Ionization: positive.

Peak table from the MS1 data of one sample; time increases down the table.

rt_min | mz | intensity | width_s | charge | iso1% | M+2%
5.11 | 463.121 | 3.8e1 | 3 | - | - | -
5.12 | 110.025 | 1.5e1 | 6 | - | - | -
5.13 | 533.124 | 1.6e1 | 4 | - | - | -
5.14 | 209.152 | 4.8e1 | 4 | - | - | -
5.14 | 570.150 | 3.6e1 | 4 | - | - | -
5.15 | 803.168 | 6.3e1 | 3 | - | - | -
5.15 | 537.202 | 2.0e1 | 4 | - | - | -
5.16 | 111.025 | 3.5e1 | 10 | - | - | -
5.17 | 336.176 | 7.0e1 | 2 | - | - | -
5.17 | 640.156 | 3.7e1 | 3 | - | - | -
5.17 | 128.955 | 3.6e1 | 4 | - | - | -
5.17 | 186.957 | 3.2e1 | 11 | - | - | -
5.18 | 158.005 | 3.8e1 | 12 | - | - | -
5.19 | 539.216 | 2.1e1 | 5 | - | - | -
5.19 | 1008.697 | 1.6e1 | 5 | - | - | -
5.20 | 655.140 | 2.9e1 | 6 | - | - | -
5.21 | 509.099 | 2.5e1 | 3 | - | - | -
5.22 | 351.062 | 3.0e1 | 4 | - | - | -
5.22 | 551.202 | 2.2e1 | 8 | - | - | -
5.22 | 112.019 | 1.8e1 | 9 | - | - | -
5.23 | 105.038 | 3.1e1 | 5 | - | - | -
5.23 | 247.968 | 1.8e1 | 3 | - | - | -
5.24 | 105.040 | 4.5e1 | 4 | - | - | -
5.26 | 891.107 | 5.0e1 | 4 | - | - | -
5.26 | 158.004 | 3.6e1 | 4 | - | - | -
5.29 | 1531.168 | 6.6e1 | 2 | - | - | -
5.29 | 330.063 | 2.3e1 | 4 | - | - | -
5.30 | 525.094 | 6.2e1 | 2 | - | - | -
5.30 | 633.042 | 3.4e1 | 4 | - | - | -
5.30 | 758.141 | 3.3e1 | 3 | - | - | -
5.30 | 1533.194 | 3.2e1 | 3 | - | - | -
5.31 | 757.151 | 7.8e1 | 3 | - | - | -
5.31 | 592.016 | 5.6e1 | 4 | 1 | 34 | -
5.31 | 635.994 | 2.0e1 | 4 | - | - | -
5.31 | 508.098 | 1.9e1 | 3 | - | - | -
5.32 | 301.063 | 4.8e1 | 3 | - | - | -
5.32 | 161.136 | 3.6e1 | 3 | - | - | -
5.33 | 179.143 | 2.7e1 | 4 | - | - | -
5.33 | 469.018 | 1.7e1 | 3 | - | - | -
5.34 | 816.151 | 4.8e1 | 3 | - | - | -
